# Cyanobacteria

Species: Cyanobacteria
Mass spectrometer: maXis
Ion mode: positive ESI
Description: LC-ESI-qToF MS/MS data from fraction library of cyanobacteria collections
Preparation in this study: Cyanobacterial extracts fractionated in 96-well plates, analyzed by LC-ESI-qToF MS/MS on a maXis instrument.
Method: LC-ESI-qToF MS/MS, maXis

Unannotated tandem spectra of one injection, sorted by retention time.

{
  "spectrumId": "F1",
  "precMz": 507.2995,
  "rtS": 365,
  "masses": [103.077, 119.083, 145.106, 155.071, 178.919, 188.105, 208.950, 232.131, 239.236, 291.195, 302.967, 313.275, 325.942, 331.286, 353.241, 371.164, 401.168, 439.151, 496.814, 504.226, 505.311, 507.300],
  "heights": [99, 88, 85, 85, 100, 99, 83, 116, 235, 150, 88, 140, 112, 359, 87, 249, 160, 172, 90, 90, 999, 463]
}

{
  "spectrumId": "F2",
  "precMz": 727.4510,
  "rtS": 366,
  "masses": [109.104, 147.066, 236.260, 266.139, 297.176, 320.251, 333.207, 373.227, 378.194, 445.145, 463.274, 480.203, 512.306, 515.319, 526.318, 560.779, 645.285, 668.176, 676.291, 707.279, 724.306, 727.457],
  "heights": [73, 79, 79, 166, 79, 100, 76, 76, 75, 75, 78, 82, 73, 141, 85, 82, 79, 78, 106, 78, 81, 999]
}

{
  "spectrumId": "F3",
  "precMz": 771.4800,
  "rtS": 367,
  "masses": [111.039, 164.117, 197.186, 238.077, 292.083, 296.144, 304.271, 324.059, 343.097, 380.186, 407.152, 485.226, 512.549, 515.322, 515.621, 522.808, 523.290, 526.820, 672.292, 717.753, 769.566, 771.483],
  "heights": [56, 52, 53, 57, 54, 58, 52, 58, 51, 54, 53, 51, 62, 59, 71, 56, 54, 58, 57, 64, 73, 999]
}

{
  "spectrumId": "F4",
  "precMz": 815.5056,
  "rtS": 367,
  "masses": [199.065, 251.201, 298.168, 307.235, 323.174, 331.172, 342.096, 377.231, 421.294, 441.219, 496.304, 515.325, 516.314, 517.325, 564.267, 569.293, 570.300, 591.435, 791.630, 811.487, 812.479, 815.513],
  "heights": [62, 62, 64, 74, 59, 57, 56, 62, 74, 60, 60, 198, 87, 57, 56, 75, 59, 57, 60, 59, 57, 999]
}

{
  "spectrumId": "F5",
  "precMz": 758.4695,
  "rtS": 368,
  "masses": [263.129, 266.144, 275.150, 293.051, 311.066, 347.173, 384.187, 431.283, 431.784, 432.296, 476.323, 511.720, 512.310, 512.811, 513.312, 513.814, 514.307, 514.805, 515.315, 531.282, 532.292, 758.476],
  "heights": [18, 91, 38, 19, 16, 41, 25, 136, 94, 27, 17, 21, 999, 597, 242, 46, 53, 29, 34, 32, 31, 66]
}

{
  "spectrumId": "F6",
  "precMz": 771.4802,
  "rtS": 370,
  "masses": [105.070, 138.027, 154.919, 291.207, 388.283, 414.208, 421.233, 512.297, 515.320, 520.799, 521.296, 522.317, 594.216, 601.295, 625.263, 640.406, 694.871, 728.230, 768.538, 769.430, 769.471, 771.486],
  "heights": [31, 40, 29, 31, 31, 27, 32, 33, 38, 27, 28, 28, 30, 27, 28, 28, 29, 31, 37, 46, 32, 999]
}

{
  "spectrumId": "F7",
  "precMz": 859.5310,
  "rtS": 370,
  "masses": [244.053, 252.164, 269.131, 277.185, 285.241, 299.128, 301.131, 313.211, 331.180, 371.168, 427.303, 479.065, 490.284, 497.919, 515.319, 516.320, 517.325, 618.737, 697.318, 857.381, 857.472, 859.536],
  "heights": [38, 37, 36, 37, 39, 37, 36, 37, 36, 61, 39, 42, 45, 39, 183, 66, 52, 39, 38, 63, 214, 999]
}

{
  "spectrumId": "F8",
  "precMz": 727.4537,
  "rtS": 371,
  "masses": [147.040, 158.995, 171.119, 200.107, 243.112, 266.140, 271.162, 275.053, 285.059, 287.149, 303.241, 313.659, 331.292, 477.307, 479.039, 510.065, 515.317, 631.459, 636.324, 641.464, 683.207, 727.458],
  "heights": [22, 24, 18, 21, 18, 20, 20, 21, 19, 18, 18, 19, 18, 22, 20, 18, 19, 20, 21, 20, 22, 999]
}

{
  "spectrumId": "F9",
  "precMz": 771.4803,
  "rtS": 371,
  "masses": [184.079, 215.057, 284.180, 285.234, 285.258, 293.067, 336.054, 361.232, 485.200, 522.290, 523.104, 526.307, 593.435, 604.129, 609.457, 611.424, 612.457, 618.069, 746.869, 754.808, 769.430, 771.484],
  "heights": [19, 19, 25, 20, 21, 24, 20, 19, 19, 19, 21, 19, 52, 22, 20, 20, 21, 23, 23, 23, 35, 999]
}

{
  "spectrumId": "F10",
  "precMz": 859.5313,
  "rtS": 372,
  "masses": [238.154, 249.130, 274.225, 293.064, 295.196, 308.098, 371.163, 425.225, 455.251, 467.262, 515.317, 516.320, 517.323, 564.782, 660.401, 695.418, 821.234, 849.890, 855.587, 856.561, 857.473, 859.536],
  "heights": [26, 20, 23, 22, 36, 25, 32, 21, 21, 21, 199, 88, 26, 25, 21, 25, 21, 23, 28, 26, 110, 999]
}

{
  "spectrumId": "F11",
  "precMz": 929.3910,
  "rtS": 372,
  "masses": [281.102, 299.118, 309.132, 334.119, 367.135, 453.169, 471.182, 481.201, 515.317, 516.317, 557.219, 567.242, 625.248, 643.254, 653.276, 654.284, 729.291, 739.306, 740.308, 755.306, 927.541, 929.393],
  "heights": [151, 109, 111, 83, 197, 208, 165, 160, 149, 80, 163, 127, 96, 158, 161, 93, 161, 114, 129, 90, 109, 999]
}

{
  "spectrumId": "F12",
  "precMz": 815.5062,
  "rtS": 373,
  "masses": [169.095, 193.116, 199.976, 246.074, 275.139, 324.260, 379.248, 422.132, 494.338, 495.285, 512.306, 517.302, 523.232, 545.309, 578.279, 595.343, 716.374, 776.325, 798.386, 812.569, 813.432, 815.511],
  "heights": [14, 13, 12, 14, 13, 12, 16, 12, 13, 16, 15, 14, 12, 12, 15, 13, 14, 13, 13, 13, 15, 999]
}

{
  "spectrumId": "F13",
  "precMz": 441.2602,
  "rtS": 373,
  "masses": [127.150, 130.068, 133.087, 156.044, 158.998, 171.065, 177.159, 210.119, 221.140, 275.155, 318.143, 343.751, 350.036, 352.285, 359.111, 368.203, 371.166, 377.235, 394.674, 414.724, 438.760, 441.263],
  "heights": [36, 30, 30, 33, 29, 31, 29, 42, 34, 41, 31, 35, 34, 33, 35, 32, 77, 36, 33, 37, 49, 999]
}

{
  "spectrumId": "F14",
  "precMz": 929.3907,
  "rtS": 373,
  "masses": [157.064, 281.087, 309.132, 326.032, 367.131, 375.139, 385.141, 395.171, 453.176, 454.175, 471.183, 481.201, 515.311, 558.222, 567.244, 644.254, 653.272, 657.479, 729.303, 776.830, 859.534, 929.394],
  "heights": [93, 95, 234, 107, 120, 122, 111, 170, 141, 98, 176, 258, 322, 115, 141, 148, 146, 104, 185, 102, 126, 999]
}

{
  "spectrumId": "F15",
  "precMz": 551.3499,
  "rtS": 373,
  "masses": [107.050, 131.100, 137.063, 147.078, 155.065, 196.081, 199.089, 287.141, 294.210, 321.183, 331.277, 337.189, 353.234, 419.263, 464.230, 498.237, 506.280, 512.809, 513.329, 526.008, 549.338, 551.356],
  "heights": [38, 38, 41, 40, 67, 40, 63, 51, 42, 41, 47, 38, 51, 39, 41, 38, 42, 46, 49, 40, 106, 999]
}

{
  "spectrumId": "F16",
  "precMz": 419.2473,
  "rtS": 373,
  "masses": [110.062, 113.060, 133.079, 141.029, 146.979, 201.148, 242.111, 258.118, 259.116, 274.133, 278.217, 281.099, 305.160, 318.211, 345.184, 376.266, 384.177, 384.770, 394.223, 416.245, 416.747, 419.250],
  "heights": [54, 37, 38, 39, 45, 45, 37, 42, 38, 40, 36, 40, 49, 39, 38, 46, 39, 41, 43, 67, 37, 999]
}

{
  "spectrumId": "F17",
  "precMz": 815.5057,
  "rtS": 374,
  "masses": [325.149, 392.262, 457.327, 515.322, 516.313, 523.346, 565.119, 571.892, 572.242, 575.292, 605.318, 683.437, 721.187, 723.198, 769.289, 811.549, 812.463, 812.569, 813.425, 813.492, 813.708, 815.513],
  "heights": [5, 5, 6, 9, 6, 5, 6, 7, 7, 5, 5, 6, 5, 6, 6, 7, 8, 6, 5, 16, 8, 999]
}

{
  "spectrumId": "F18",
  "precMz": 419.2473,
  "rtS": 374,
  "masses": [135.095, 159.996, 177.010, 199.098, 275.215, 284.163, 290.088, 295.163, 305.234, 311.067, 318.105, 327.172, 339.250, 353.814, 366.156, 374.034, 375.213, 406.723, 408.266, 416.240, 417.262, 419.249],
  "heights": [33, 33, 33, 31, 30, 32, 31, 35, 31, 35, 31, 36, 30, 31, 30, 37, 30, 33, 31, 71, 45, 999]
}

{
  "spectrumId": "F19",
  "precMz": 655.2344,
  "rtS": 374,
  "masses": [145.109, 429.165, 459.172, 464.213, 469.277, 472.088, 509.216, 510.221, 512.807, 517.314, 519.204, 520.211, 523.239, 524.246, 551.223, 568.230, 569.233, 570.234, 581.195, 582.203, 637.404, 655.239],
  "heights": [68, 64, 60, 65, 61, 59, 216, 144, 57, 66, 216, 75, 93, 89, 73, 826, 298, 77, 132, 85, 57, 999]
}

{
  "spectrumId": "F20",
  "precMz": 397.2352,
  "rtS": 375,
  "masses": [119.086, 121.067, 151.107, 153.060, 165.098, 173.077, 190.117, 201.154, 203.169, 204.903, 243.171, 271.154, 276.163, 318.687, 327.129, 341.232, 359.161, 365.106, 394.221, 394.729, 395.198, 397.238],
  "heights": [47, 49, 49, 50, 54, 49, 55, 93, 54, 47, 47, 64, 54, 49, 47, 49, 56, 57, 56, 90, 133, 999]
}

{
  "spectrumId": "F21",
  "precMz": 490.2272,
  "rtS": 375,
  "masses": [239.239, 240.235, 309.205, 313.272, 314.276, 331.284, 359.200, 362.169, 365.143, 366.143, 375.977, 383.158, 384.161, 401.162, 403.166, 406.178, 442.192, 471.325, 487.293, 487.325, 488.331, 490.233],
  "heights": [129, 26, 29, 323, 63, 133, 31, 27, 40, 24, 24, 30, 33, 52, 29, 32, 51, 35, 46, 61, 29, 999]
}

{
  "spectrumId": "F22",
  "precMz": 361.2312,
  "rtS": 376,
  "masses": [98.969, 117.070, 124.990, 171.119, 217.035, 249.153, 249.260, 261.042, 268.274, 275.152, 281.146, 290.054, 300.928, 303.130, 305.157, 305.227, 325.185, 328.203, 341.299, 343.190, 359.224, 361.233],
  "heights": [61, 84, 70, 90, 75, 61, 87, 71, 82, 81, 62, 68, 65, 68, 74, 90, 64, 96, 65, 85, 206, 999]
}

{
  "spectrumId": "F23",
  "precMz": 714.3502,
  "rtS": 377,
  "masses": [157.097, 188.149, 250.090, 255.239, 269.037, 277.232, 313.169, 362.233, 389.253, 410.101, 448.224, 466.750, 535.737, 556.214, 629.276, 636.008, 652.303, 657.806, 696.221, 711.422, 712.436, 714.357],
  "heights": [16, 20, 19, 22, 17, 20, 18, 16, 19, 24, 16, 18, 17, 16, 18, 18, 17, 20, 16, 22, 26, 999]
}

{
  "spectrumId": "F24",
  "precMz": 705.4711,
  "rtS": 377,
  "masses": [117.070, 133.084, 177.116, 178.118, 201.120, 219.125, 247.206, 280.143, 289.268, 291.232, 292.235, 309.189, 335.258, 355.114, 378.183, 421.307, 543.353, 544.354, 579.331, 639.408, 701.401, 705.474],
  "heights": [102, 170, 216, 147, 102, 171, 330, 121, 114, 158, 102, 127, 116, 106, 106, 104, 224, 214, 132, 164, 119, 999]
}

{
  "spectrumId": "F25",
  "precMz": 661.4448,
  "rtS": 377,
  "masses": [131.070, 131.087, 133.087, 177.112, 178.112, 221.138, 255.160, 265.162, 291.228, 297.176, 309.188, 336.123, 379.291, 429.169, 441.268, 470.291, 536.314, 595.376, 596.374, 658.376, 659.372, 661.447],
  "heights": [124, 162, 229, 240, 133, 160, 124, 126, 457, 186, 151, 120, 142, 153, 127, 176, 142, 260, 124, 271, 142, 999]
}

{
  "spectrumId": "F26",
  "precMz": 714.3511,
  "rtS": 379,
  "masses": [188.037, 247.144, 280.142, 281.149, 301.155, 303.186, 307.239, 314.125, 343.154, 375.202, 377.236, 446.120, 515.317, 524.367, 535.176, 575.230, 634.203, 635.055, 677.468, 681.322, 711.456, 714.357],
  "heights": [23, 25, 24, 26, 23, 24, 30, 24, 26, 50, 24, 24, 35, 25, 23, 23, 23, 24, 23, 26, 24, 999]
}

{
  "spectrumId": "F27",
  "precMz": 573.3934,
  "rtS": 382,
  "masses": [121.064, 133.087, 165.091, 167.103, 175.095, 177.114, 211.132, 221.137, 247.205, 255.155, 265.161, 279.158, 280.153, 291.232, 295.205, 328.187, 335.260, 336.256, 405.153, 447.260, 529.377, 573.401],
  "heights": [232, 463, 393, 143, 179, 429, 223, 322, 556, 173, 166, 145, 159, 999, 143, 148, 157, 211, 148, 443, 209, 742]
}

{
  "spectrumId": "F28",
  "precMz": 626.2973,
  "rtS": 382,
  "masses": [172.118, 259.117, 269.707, 287.145, 293.102, 302.149, 314.160, 345.211, 427.177, 459.348, 462.094, 464.759, 477.800, 494.189, 538.242, 588.209, 596.253, 604.561, 607.197, 623.375, 624.377, 626.304],
  "heights": [10, 17, 9, 29, 10, 9, 9, 11, 10, 9, 10, 9, 9, 10, 10, 10, 9, 9, 10, 12, 12, 999]
}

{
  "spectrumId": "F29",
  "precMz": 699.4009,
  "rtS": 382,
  "masses": [99.044, 226.952, 229.146, 237.011, 277.087, 326.655, 328.189, 371.160, 376.213, 379.276, 466.322, 499.209, 511.295, 529.333, 579.176, 605.286, 620.284, 655.367, 656.377, 672.238, 697.359, 699.405],
  "heights": [86, 66, 75, 110, 72, 77, 66, 77, 66, 77, 72, 81, 69, 71, 69, 66, 75, 90, 95, 68, 125, 999]
}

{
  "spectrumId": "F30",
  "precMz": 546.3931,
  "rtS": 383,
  "masses": [112.925, 121.068, 123.080, 127.041, 133.089, 135.100, 171.069, 172.069, 199.098, 221.135, 222.855, 253.139, 287.146, 291.230, 315.178, 359.209, 403.230, 425.208, 465.246, 529.370, 530.373, 546.399],
  "heights": [105, 122, 97, 99, 148, 99, 185, 114, 143, 97, 94, 104, 96, 176, 125, 152, 175, 109, 132, 865, 250, 999]
}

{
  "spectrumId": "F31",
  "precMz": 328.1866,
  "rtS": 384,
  "masses": [45.962, 121.066, 123.118, 174.071, 205.088, 223.084, 233.071, 238.121, 239.235, 251.081, 255.135, 277.107, 278.112, 283.127, 294.286, 296.680, 303.124, 306.177, 312.125, 313.271, 326.314, 328.189],
  "heights": [70, 52, 60, 61, 72, 62, 57, 73, 154, 59, 56, 52, 59, 62, 54, 55, 57, 56, 59, 182, 57, 999]
}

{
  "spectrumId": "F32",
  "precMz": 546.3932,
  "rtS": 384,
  "masses": [111.042, 133.086, 165.090, 171.078, 175.099, 177.111, 199.096, 210.989, 211.131, 222.145, 247.205, 265.164, 287.144, 291.231, 356.869, 385.221, 403.230, 465.244, 529.372, 530.374, 531.374, 546.398],
  "heights": [87, 237, 154, 93, 82, 139, 112, 78, 148, 85, 225, 85, 118, 100, 97, 81, 403, 235, 999, 154, 120, 914]
}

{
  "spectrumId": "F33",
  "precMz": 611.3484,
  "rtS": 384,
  "masses": [121.880, 135.056, 200.952, 214.189, 229.164, 233.079, 259.085, 263.188, 277.093, 306.184, 371.159, 411.296, 481.273, 519.780, 530.648, 533.549, 541.339, 567.325, 608.380, 609.179, 609.350, 611.355],
  "heights": [25, 32, 31, 28, 25, 30, 30, 38, 28, 32, 25, 26, 28, 32, 30, 27, 27, 80, 42, 25, 34, 999]
}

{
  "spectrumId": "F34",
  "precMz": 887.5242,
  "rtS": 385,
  "masses": [109.100, 405.113, 420.214, 423.226, 461.291, 479.237, 511.223, 521.233, 565.125, 607.766, 614.254, 659.361, 694.806, 716.110, 766.507, 785.498, 816.548, 843.958, 876.659, 883.581, 884.480, 887.530],
  "heights": [27, 26, 25, 30, 30, 25, 30, 25, 30, 28, 26, 30, 25, 25, 30, 31, 47, 25, 25, 44, 25, 999]
}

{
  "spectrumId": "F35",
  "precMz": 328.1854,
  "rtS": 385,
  "masses": [114.012, 119.034, 139.054, 159.061, 185.029, 238.115, 239.236, 257.247, 260.107, 264.116, 267.161, 275.255, 276.131, 283.117, 293.055, 296.132, 308.672, 312.293, 313.273, 321.129, 326.216, 328.190],
  "heights": [53, 61, 76, 71, 62, 61, 261, 57, 95, 58, 70, 59, 63, 59, 62, 67, 57, 72, 314, 55, 54, 999]
}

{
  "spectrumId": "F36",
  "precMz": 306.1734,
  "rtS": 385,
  "masses": [121.066, 124.026, 132.044, 135.962, 143.860, 152.060, 165.129, 166.071, 169.059, 176.096, 182.074, 183.075, 189.043, 233.070, 247.119, 277.095, 284.161, 294.129, 297.171, 304.140, 304.279, 306.175],
  "heights": [51, 54, 57, 48, 52, 64, 52, 57, 59, 55, 59, 49, 165, 77, 48, 80, 48, 57, 51, 48, 71, 999]
}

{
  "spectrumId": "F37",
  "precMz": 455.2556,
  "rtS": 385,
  "masses": [133.086, 142.955, 147.082, 172.103, 192.962, 229.110, 306.172, 315.177, 336.686, 389.207, 400.114, 413.264, 413.766, 414.260, 441.205, 441.315, 441.815, 445.260, 445.491, 452.777, 453.260, 455.261],
  "heights": [63, 59, 66, 57, 56, 52, 65, 102, 68, 57, 56, 62, 72, 52, 60, 141, 56, 53, 66, 70, 54, 999]
}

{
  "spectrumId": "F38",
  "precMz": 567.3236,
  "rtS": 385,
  "masses": [107.026, 162.077, 173.010, 175.115, 175.144, 209.051, 253.105, 256.201, 259.082, 282.877, 287.036, 291.232, 306.179, 331.304, 371.235, 438.263, 451.209, 454.253, 523.299, 559.298, 565.342, 567.328],
  "heights": [69, 63, 71, 80, 66, 66, 74, 70, 69, 62, 71, 69, 82, 81, 67, 69, 66, 62, 84, 64, 80, 999]
}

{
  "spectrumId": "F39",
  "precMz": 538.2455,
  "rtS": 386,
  "masses": [151.002, 175.121, 210.190, 247.132, 250.091, 262.150, 268.966, 282.981, 291.171, 332.073, 339.229, 437.274, 441.351, 473.171, 475.181, 489.492, 498.491, 500.999, 508.330, 527.188, 535.334, 538.251],
  "heights": [18, 18, 17, 19, 20, 17, 19, 19, 19, 20, 17, 17, 19, 21, 23, 43, 66, 22, 18, 20, 18, 999]
}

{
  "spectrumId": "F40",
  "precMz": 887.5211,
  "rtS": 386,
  "masses": [109.106, 322.183, 332.283, 346.014, 367.099, 372.166, 387.102, 423.345, 440.299, 557.192, 635.248, 645.991, 647.403, 693.433, 710.027, 714.366, 841.734, 851.880, 863.816, 883.482, 885.414, 887.531],
  "heights": [31, 25, 25, 26, 25, 39, 25, 26, 25, 33, 27, 27, 26, 25, 32, 25, 27, 26, 26, 26, 25, 999]
}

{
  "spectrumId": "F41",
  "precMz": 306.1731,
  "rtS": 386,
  "masses": [101.037, 106.005, 121.064, 123.056, 130.048, 152.058, 160.056, 161.068, 162.044, 185.070, 196.082, 204.089, 211.177, 227.091, 233.067, 259.089, 275.153, 281.911, 287.131, 288.269, 304.272, 306.176],
  "heights": [53, 43, 41, 56, 54, 54, 45, 49, 46, 45, 58, 41, 42, 43, 145, 49, 93, 43, 42, 48, 174, 999]
}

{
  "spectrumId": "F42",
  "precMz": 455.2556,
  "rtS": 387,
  "masses": [148.987, 221.139, 233.936, 242.106, 291.025, 306.676, 315.183, 329.146, 342.208, 346.292, 371.159, 379.155, 385.172, 386.179, 388.184, 414.220, 441.313, 443.042, 443.080, 452.751, 453.251, 455.261],
  "heights": [119, 87, 80, 85, 82, 96, 158, 101, 80, 92, 106, 106, 122, 83, 92, 85, 488, 92, 94, 101, 80, 999]
}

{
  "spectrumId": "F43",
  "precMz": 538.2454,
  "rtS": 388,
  "masses": [179.146, 185.038, 219.110, 229.002, 251.055, 253.048, 265.256, 284.165, 291.188, 310.178, 318.117, 357.300, 489.493, 493.197, 498.493, 500.234, 507.501, 510.037, 519.024, 524.387, 536.258, 538.250],
  "heights": [33, 51, 29, 33, 36, 33, 39, 32, 35, 33, 29, 86, 64, 43, 56, 30, 41, 46, 37, 31, 30, 999]
}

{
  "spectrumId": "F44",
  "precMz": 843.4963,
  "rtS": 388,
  "masses": [169.052, 188.057, 212.948, 224.096, 285.178, 329.167, 396.140, 529.352, 649.415, 699.283, 743.050, 751.056, 783.448, 803.227, 812.407, 824.938, 829.763, 838.050, 839.546, 840.543, 841.706, 843.506],
  "heights": [11, 15, 11, 10, 10, 12, 13, 12, 11, 11, 14, 12, 11, 11, 11, 11, 13, 11, 27, 23, 11, 999]
}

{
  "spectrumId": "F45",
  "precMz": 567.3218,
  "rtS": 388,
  "masses": [109.026, 183.118, 197.019, 233.072, 253.118, 277.098, 306.186, 306.676, 368.882, 402.993, 425.309, 427.178, 435.199, 482.279, 490.358, 491.165, 501.766, 523.297, 545.502, 548.257, 550.312, 567.328],
  "heights": [51, 36, 42, 36, 44, 42, 35, 37, 39, 36, 41, 41, 41, 37, 36, 37, 40, 75, 38, 41, 42, 999]
}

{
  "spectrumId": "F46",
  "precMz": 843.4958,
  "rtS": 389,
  "masses": [107.967, 135.024, 159.117, 164.093, 183.083, 295.206, 365.135, 367.248, 398.183, 440.370, 453.182, 501.084, 531.823, 742.324, 774.723, 785.479, 799.954, 839.093, 839.550, 840.559, 841.509, 843.505],
  "heights": [11, 12, 12, 12, 13, 14, 12, 11, 13, 11, 11, 11, 11, 12, 15, 11, 16, 12, 13, 15, 18, 999]
}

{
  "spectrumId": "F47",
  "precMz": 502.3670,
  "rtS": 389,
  "masses": [121.063, 133.085, 147.079, 165.093, 171.059, 177.113, 247.206, 335.260, 359.205, 360.207, 379.158, 381.181, 397.175, 398.174, 415.180, 421.217, 433.193, 456.210, 485.347, 486.349, 487.354, 502.373],
  "heights": [82, 95, 70, 87, 84, 140, 85, 79, 440, 199, 82, 76, 255, 81, 95, 165, 119, 118, 999, 463, 94, 654]
}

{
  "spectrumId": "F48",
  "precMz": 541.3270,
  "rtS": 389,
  "masses": [95.089, 135.084, 179.146, 224.901, 238.107, 307.175, 405.711, 454.173, 464.130, 480.489, 489.989, 498.493, 498.985, 499.128, 507.492, 508.501, 519.491, 529.370, 538.254, 539.251, 539.310, 541.333],
  "heights": [57, 50, 46, 46, 47, 48, 49, 50, 46, 81, 57, 123, 57, 54, 65, 55, 57, 117, 150, 160, 51, 999]
}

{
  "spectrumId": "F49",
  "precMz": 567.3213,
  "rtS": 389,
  "masses": [109.101, 131.083, 149.094, 213.073, 215.059, 226.947, 303.111, 306.673, 328.202, 331.986, 358.360, 375.184, 379.153, 446.812, 456.318, 474.736, 479.256, 523.289, 551.384, 564.382, 565.243, 567.328],
  "heights": [37, 34, 33, 34, 35, 35, 55, 40, 36, 37, 35, 53, 34, 35, 38, 39, 33, 82, 38, 36, 54, 999]
}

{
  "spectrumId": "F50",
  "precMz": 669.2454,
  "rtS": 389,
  "masses": [203.153, 335.184, 367.237, 428.076, 485.755, 507.365, 519.196, 523.231, 524.240, 533.210, 533.279, 539.231, 553.243, 554.241, 565.287, 567.281, 569.216, 582.245, 583.246, 666.597, 667.401, 669.252],
  "heights": [91, 101, 88, 93, 89, 157, 93, 112, 125, 138, 89, 112, 259, 142, 108, 116, 91, 198, 237, 108, 770, 999]
}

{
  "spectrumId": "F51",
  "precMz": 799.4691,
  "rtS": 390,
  "masses": [94.071, 116.994, 161.013, 213.067, 286.137, 342.720, 402.287, 495.018, 497.137, 529.362, 561.146, 631.243, 635.390, 698.421, 709.344, 727.468, 738.123, 788.883, 791.059, 795.521, 796.525, 799.480],
  "heights": [10, 11, 11, 11, 10, 11, 10, 10, 13, 18, 10, 10, 13, 11, 10, 13, 11, 11, 13, 17, 13, 999]
}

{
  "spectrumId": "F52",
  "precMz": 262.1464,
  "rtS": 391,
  "masses": [117.024, 131.001, 135.050, 135.082, 143.034, 145.018, 164.029, 169.153, 177.001, 185.111, 189.042, 203.054, 207.059, 208.060, 219.067, 233.069, 240.141, 241.122, 249.139, 251.075, 260.251, 262.150],
  "heights": [65, 50, 72, 64, 56, 106, 51, 73, 57, 64, 226, 51, 46, 57, 51, 93, 112, 60, 144, 46, 60, 999]
}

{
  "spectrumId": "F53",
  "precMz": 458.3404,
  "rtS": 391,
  "masses": [117.071, 121.063, 133.084, 134.090, 165.091, 177.115, 227.126, 241.098, 263.153, 291.267, 315.181, 316.183, 328.122, 335.256, 353.135, 364.394, 397.165, 416.406, 419.207, 441.321, 442.324, 458.344],
  "heights": [64, 139, 115, 76, 101, 65, 86, 65, 75, 67, 999, 187, 71, 73, 69, 67, 116, 68, 92, 850, 309, 201]
}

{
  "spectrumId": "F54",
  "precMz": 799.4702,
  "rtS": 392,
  "masses": [156.084, 163.052, 228.990, 277.217, 285.241, 286.151, 290.099, 345.188, 347.159, 451.189, 479.378, 500.341, 538.697, 560.350, 588.100, 728.458, 732.268, 795.511, 795.556, 796.526, 797.432, 799.480],
  "heights": [7, 7, 6, 6, 11, 7, 7, 6, 6, 6, 6, 6, 7, 6, 6, 9, 6, 11, 7, 13, 9, 999]
}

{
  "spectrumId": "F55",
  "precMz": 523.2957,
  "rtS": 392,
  "masses": [131.085, 189.045, 197.137, 201.893, 248.213, 253.257, 266.226, 279.155, 297.178, 347.037, 350.117, 438.739, 465.726, 492.295, 497.274, 498.495, 502.553, 503.216, 507.492, 519.011, 521.298, 523.302],
  "heights": [65, 89, 61, 60, 67, 61, 72, 62, 61, 66, 77, 82, 72, 63, 79, 66, 63, 89, 65, 65, 80, 999]
}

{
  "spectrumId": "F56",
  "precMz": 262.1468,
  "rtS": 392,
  "masses": [100.985, 102.022, 126.041, 140.900, 145.015, 147.014, 162.973, 163.028, 189.042, 198.954, 215.167, 225.065, 233.072, 237.091, 239.762, 240.138, 241.144, 249.144, 250.143, 251.083, 260.285, 262.150],
  "heights": [61, 90, 69, 55, 74, 60, 79, 71, 88, 66, 55, 55, 65, 87, 60, 335, 151, 137, 74, 57, 60, 999]
}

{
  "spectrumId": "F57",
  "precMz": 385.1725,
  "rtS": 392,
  "masses": [91.054, 168.153, 171.024, 185.024, 210.040, 224.087, 232.985, 267.217, 279.162, 301.931, 302.156, 303.235, 318.721, 333.660, 341.143, 341.211, 345.186, 349.168, 360.226, 365.195, 383.248, 385.177],
  "heights": [65, 72, 65, 80, 64, 64, 67, 65, 57, 57, 65, 90, 85, 75, 103, 75, 77, 88, 67, 75, 86, 999]
}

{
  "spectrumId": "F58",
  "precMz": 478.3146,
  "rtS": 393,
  "masses": [159.012, 161.137, 203.005, 239.186, 285.135, 294.177, 305.121, 312.946, 314.169, 328.190, 379.153, 406.160, 415.176, 420.289, 433.195, 434.257, 435.267, 449.281, 454.168, 458.173, 475.319, 478.321],
  "heights": [27, 26, 28, 28, 40, 25, 24, 24, 24, 24, 26, 30, 32, 26, 32, 64, 70, 38, 24, 25, 30, 999]
}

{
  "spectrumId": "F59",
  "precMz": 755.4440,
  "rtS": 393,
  "masses": [169.044, 209.158, 251.185, 289.128, 353.671, 364.056, 375.300, 378.042, 389.222, 405.771, 411.213, 557.259, 589.389, 594.389, 600.758, 610.139, 684.227, 687.359, 707.253, 739.269, 742.427, 755.453],
  "heights": [15, 13, 13, 14, 13, 15, 15, 15, 17, 14, 15, 14, 13, 15, 14, 14, 15, 19, 14, 13, 16, 999]
}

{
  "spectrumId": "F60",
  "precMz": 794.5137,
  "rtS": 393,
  "masses": [165.086, 195.139, 198.024, 233.210, 271.213, 385.173, 389.212, 419.270, 459.179, 478.729, 516.310, 594.953, 598.151, 611.428, 620.208, 690.378, 704.165, 727.462, 742.351, 791.576, 792.560, 794.525],
  "heights": [141, 158, 158, 198, 185, 215, 148, 235, 182, 145, 148, 161, 151, 148, 161, 148, 148, 195, 175, 383, 357, 999]
}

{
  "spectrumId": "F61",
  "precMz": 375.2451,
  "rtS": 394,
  "masses": [133.087, 135.114, 167.109, 188.011, 223.980, 250.104, 252.106, 270.117, 275.084, 276.085, 289.144, 289.944, 293.144, 294.703, 301.150, 338.182, 359.246, 371.271, 372.725, 373.168, 373.277, 375.250],
  "heights": [54, 52, 54, 59, 51, 68, 67, 60, 67, 58, 101, 72, 59, 61, 58, 67, 65, 54, 55, 59, 54, 999]
}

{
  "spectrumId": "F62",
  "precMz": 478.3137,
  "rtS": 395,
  "masses": [151.113, 160.067, 309.282, 329.204, 330.154, 391.209, 397.170, 399.169, 415.180, 429.160, 433.192, 434.258, 435.266, 435.316, 438.189, 446.240, 449.279, 456.202, 462.751, 475.179, 476.308, 478.320],
  "heights": [23, 26, 24, 34, 23, 32, 41, 24, 32, 26, 56, 75, 49, 22, 52, 23, 29, 48, 21, 33, 35, 999]
}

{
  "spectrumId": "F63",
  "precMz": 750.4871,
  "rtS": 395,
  "masses": [131.081, 135.079, 147.081, 149.094, 163.108, 177.133, 202.076, 219.129, 233.189, 234.193, 277.217, 279.222, 312.664, 354.124, 385.180, 386.179, 683.432, 684.352, 684.464, 713.368, 733.476, 750.497],
  "heights": [56, 77, 59, 45, 46, 51, 44, 50, 60, 63, 139, 45, 44, 54, 64, 51, 46, 46, 52, 46, 45, 999]
}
